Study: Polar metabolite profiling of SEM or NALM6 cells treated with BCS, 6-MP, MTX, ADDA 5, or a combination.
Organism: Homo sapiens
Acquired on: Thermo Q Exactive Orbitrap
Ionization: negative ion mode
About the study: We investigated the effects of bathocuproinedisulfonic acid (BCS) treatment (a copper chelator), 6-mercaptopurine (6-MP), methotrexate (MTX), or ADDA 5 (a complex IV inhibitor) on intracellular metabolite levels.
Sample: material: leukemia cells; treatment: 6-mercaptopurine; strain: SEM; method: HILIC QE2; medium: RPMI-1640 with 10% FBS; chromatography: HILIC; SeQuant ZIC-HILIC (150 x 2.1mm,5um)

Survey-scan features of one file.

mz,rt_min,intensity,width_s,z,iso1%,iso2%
820.574,3.29,2.6e5,12,-,-,-
766.545,3.29,2.1e5,6,-,-,-
209.057,3.29,2.1e5,30,-,-,-
197.997,3.29,1.7e5,9,-,-,-
446.971,3.36,7.0e5,4,-,-,-
193.063,3.36,4.1e5,34,-,-,-
322.980,3.39,2.4e6,3,1,10,8
150.003,3.39,2.3e6,6,-,-,-
222.982,3.39,2.0e6,4,1,9,5
490.881,3.39,1.6e6,4,1,21,18
397.947,3.39,1.5e6,4,1,17,14
228.951,3.39,1.2e6,3,-,-,-
122.008,3.39,8.9e5,4,-,-,-
149.999,3.39,8.0e5,7,-,-,-
442.932,3.39,6.1e5,4,1,13,11
260.993,3.39,4.8e5,4,1,13,-
150.991,3.39,4.4e5,10,-,-,-
392.986,3.39,4.3e5,4,1,15,-
545.044,3.39,4.0e5,4,1,20,-
220.019,3.39,3.8e5,4,-,-,-
307.989,3.39,3.7e5,4,-,-,-
107.037,3.39,3.6e5,12,-,-,-
413.942,3.39,3.3e5,4,-,-,-
182.976,3.39,3.2e5,4,-,-,-
90.010,3.39,2.5e5,6,-,-,-
256.047,3.39,2.0e5,6,-,-,-
107.026,3.39,2.0e5,13,-,-,-
257.031,3.39,1.9e5,4,-,-,-
118.031,3.39,1.8e5,7,-,-,-
116.027,3.39,1.8e5,7,-,-,-
370.930,3.39,1.8e5,3,-,-,-
458.936,3.39,1.6e5,10,-,-,-
383.976,3.46,3.1e5,13,-,-,-
413.959,3.46,2.9e5,10,-,-,-
290.979,3.48,2.1e6,22,1,14,6
287.997,3.48,4.2e5,10,-,-,-
426.962,3.48,3.1e5,7,-,-,-
135.031,3.48,1.3e6,12,-,-,-
89.024,3.48,8.0e5,13,-,-,-
152.000,3.48,7.5e5,9,-,-,-
117.021,3.48,6.5e5,12,-,-,-
163.052,3.48,5.7e5,10,-,-,-
140.000,3.48,4.4e5,9,-,-,-
183.984,3.48,3.3e5,13,-,-,-
820.574,3.48,3.2e5,4,-,-,-
175.052,3.48,2.6e5,22,-,-,-
219.176,3.48,2.1e5,12,-,-,-
167.000,3.48,1.9e5,4,-,-,-
108.005,3.48,1.8e5,10,-,-,-
222.982,3.51,2.8e6,3,1,7,4
111.010,3.51,1.5e6,9,-,-,-
153.994,3.51,1.4e6,6,-,-,-
186.005,3.51,1.0e6,10,-,-,-
396.998,3.51,9.7e5,4,1,19,-
237.052,3.51,5.5e5,4,-,-,-
220.019,3.51,3.5e5,4,-,-,-
245.971,3.53,1.8e6,3,-,-,-
138.003,3.53,1.5e6,6,-,-,-
120.022,3.53,4.1e5,6,-,-,-
159.069,3.53,2.7e5,7,-,-,-
146.074,3.53,2.0e5,9,-,-,-
322.980,3.56,1.8e6,3,-,-,-
222.982,3.56,1.5e6,4,-,-,-
161.991,3.56,7.4e5,10,-,-,-
427.169,3.56,4.7e5,12,-,-,-
552.935,3.56,3.8e5,3,1,20,31
169.015,3.56,3.7e5,7,-,-,-
426.710,3.56,2.4e5,7,-,-,-
167.959,3.56,2.3e5,10,-,-,-
231.051,3.56,2.2e5,3,-,-,-
443.095,3.56,2.0e5,5,-,-,-
171.989,3.56,1.9e5,10,-,-,-
197.003,3.56,1.7e5,7,-,-,-
127.969,3.56,1.7e5,10,-,-,-
142.964,3.58,2.7e6,13,-,-,-
141.021,3.58,5.2e5,17,-,-,-
237.052,3.58,5.1e5,3,-,-,-
184.953,3.58,3.6e5,7,-,-,-
106.997,3.58,3.4e5,10,-,-,-
113.962,3.58,2.9e5,6,-,-,-
152.984,3.58,2.8e5,6,-,-,-
95.014,3.58,2.8e5,6,-,-,-
427.178,3.60,2.7e5,6,-,-,-
520.964,3.63,1.1e6,8,-,-,-
426.703,3.63,2.4e5,6,-,-,-
426.985,3.63,1.7e5,7,-,-,-
237.052,3.63,4.1e5,3,-,-,-
91.022,3.63,2.6e5,6,-,-,-
183.078,3.63,2.6e5,6,-,-,-
109.985,3.63,1.7e5,6,-,-,-
107.037,3.68,2.4e6,7,-,-,-
132.058,3.68,2.1e6,10,-,-,-
148.053,3.68,1.9e6,9,-,-,-
122.037,3.68,1.7e6,10,-,-,-
134.037,3.68,1.3e6,13,-,-,-
125.037,3.68,1.1e6,9,-,-,-
137.037,3.68,1.1e6,16,-,-,-
163.064,3.68,1.0e6,12,-,-,-
131.038,3.68,1.0e6,9,-,-,-
133.053,3.68,9.3e5,9,-,-,-
85.004,3.68,9.1e5,15,-,-,-
130.042,3.68,9.0e5,9,-,-,-
150.068,3.68,8.0e5,13,-,-,-
175.063,3.68,7.7e5,9,-,-,-
118.043,3.68,7.3e5,13,-,-,-
110.026,3.68,7.1e5,22,-,-,-
154.016,3.68,6.6e5,35,-,-,-
171.069,3.68,6.4e5,9,-,-,-
211.073,3.68,6.2e5,17,-,-,-
159.069,3.68,6.1e5,9,-,-,-
105.047,3.68,5.7e5,7,-,-,-
133.042,3.68,5.6e5,22,-,-,-
226.019,3.68,5.4e5,7,-,-,-
147.069,3.68,5.4e5,12,-,-,-
164.048,3.68,5.3e5,9,-,-,-
161.048,3.68,5.2e5,7,-,-,-
161.037,3.68,5.1e5,13,-,-,-
88.004,3.68,4.9e5,10,-,-,-
153.032,3.68,4.8e5,16,-,-,-
108.021,3.68,4.7e5,9,-,-,-
216.934,3.68,4.5e5,17,-,-,-
146.037,3.68,4.3e5,6,-,-,-
127.977,3.68,3.9e5,14,-,-,-
199.961,3.68,3.8e5,7,-,-,-
178.063,3.68,3.4e5,10,-,-,-
183.042,3.68,3.2e5,20,-,-,-
119.977,3.68,3.2e5,9,-,-,-
242.177,3.68,2.5e5,15,-,-,-
240.997,3.68,2.2e5,9,-,-,-
244.084,3.68,2.0e5,4,-,-,-
258.062,3.68,2.0e5,6,-,-,-
293.176,3.68,1.7e5,3,-,-,-
382.947,3.70,2.5e6,11,-,-,-
261.958,3.70,1.3e6,15,-,-,-
308.960,3.70,4.2e5,4,-,-,-
293.952,3.70,3.6e5,4,-,-,-
243.990,3.70,3.1e5,4,-,-,-
384.943,3.70,3.1e5,13,-,-,-
414.938,3.70,2.8e5,3,-,-,-
337.980,3.70,2.0e5,17,-,-,-
378.988,3.70,2.9e6,3,1,16,-
321.985,3.70,2.9e6,3,-,-,-
322.980,3.70,2.8e6,3,1,24,-
167.990,3.70,2.7e6,29,-,-,-
170.959,3.70,2.2e6,46,-,-,-
150.003,3.70,1.9e6,6,-,-,-
91.030,3.70,1.9e6,9,-,-,-
854.887,3.70,1.8e6,6,-,-,-
121.042,3.70,1.7e6,16,-,-,-
430.929,3.70,1.7e6,3,-,-,-
136.053,3.70,1.5e6,9,-,-,-
151.052,3.70,1.5e6,14,-,-,-
151.965,3.70,1.4e6,28,-,-,-
120.058,3.70,1.2e6,9,-,-,-
115.005,3.70,1.2e6,16,-,-,-
98.025,3.70,1.2e6,10,-,-,-
121.053,3.70,1.2e6,13,-,-,-
122.008,3.70,1.2e6,6,-,-,-
147.021,3.70,1.1e6,10,-,-,-
124.053,3.70,1.1e6,9,-,-,-
111.021,3.70,1.1e6,9,-,-,-
222.983,3.70,1.1e6,3,-,-,-
145.053,3.70,1.1e6,10,-,-,-
127.973,3.70,1.1e6,22,-,-,-
81.046,3.70,1.0e6,13,-,-,-
268.046,3.70,1.0e6,3,-,-,-
73.029,3.70,1.0e6,15,-,-,-
110.037,3.70,9.3e5,7,-,-,-
92.025,3.70,9.0e5,14,-,-,-
75.009,3.70,8.6e5,13,-,-,-
111.058,3.70,8.5e5,13,-,-,-
87.009,3.70,8.3e5,17,-,-,-
175.026,3.70,8.0e5,23,-,-,-
82.030,3.70,8.0e5,9,-,-,-
128.037,3.70,7.5e5,26,-,-,-
153.989,3.70,7.5e5,9,-,-,-
106.737,3.70,7.4e5,6,-,-,-
86.025,3.70,7.4e5,9,-,-,-
136.995,3.70,7.3e5,7,-,-,-
94.996,3.70,7.1e5,13,-,-,-
161.991,3.70,7.1e5,9,-,-,-
127.005,3.70,7.0e5,16,-,-,-
113.037,3.70,6.9e5,7,-,-,-
230.995,3.70,6.2e5,7,-,-,-
152.984,3.70,6.2e5,7,-,-,-
154.997,3.70,6.0e5,6,-,-,-
392.986,3.70,5.9e5,4,-,-,-
156.967,3.70,5.8e5,22,-,-,-
138.069,3.70,5.7e5,7,-,-,-
144.960,3.70,5.1e5,20,-,-,-
228.052,3.70,5.0e5,6,-,-,-
140.048,3.70,5.0e5,6,-,-,-
152.037,3.70,4.7e5,25,-,-,-
140.000,3.70,4.6e5,4,-,-,-
147.031,3.70,4.4e5,19,-,-,-
74.025,3.70,4.1e5,12,-,-,-
594.978,3.70,4.1e5,13,-,-,-
147.058,3.70,3.9e5,7,-,-,-
138.032,3.70,3.9e5,7,-,-,-
139.053,3.70,3.9e5,9,-,-,-
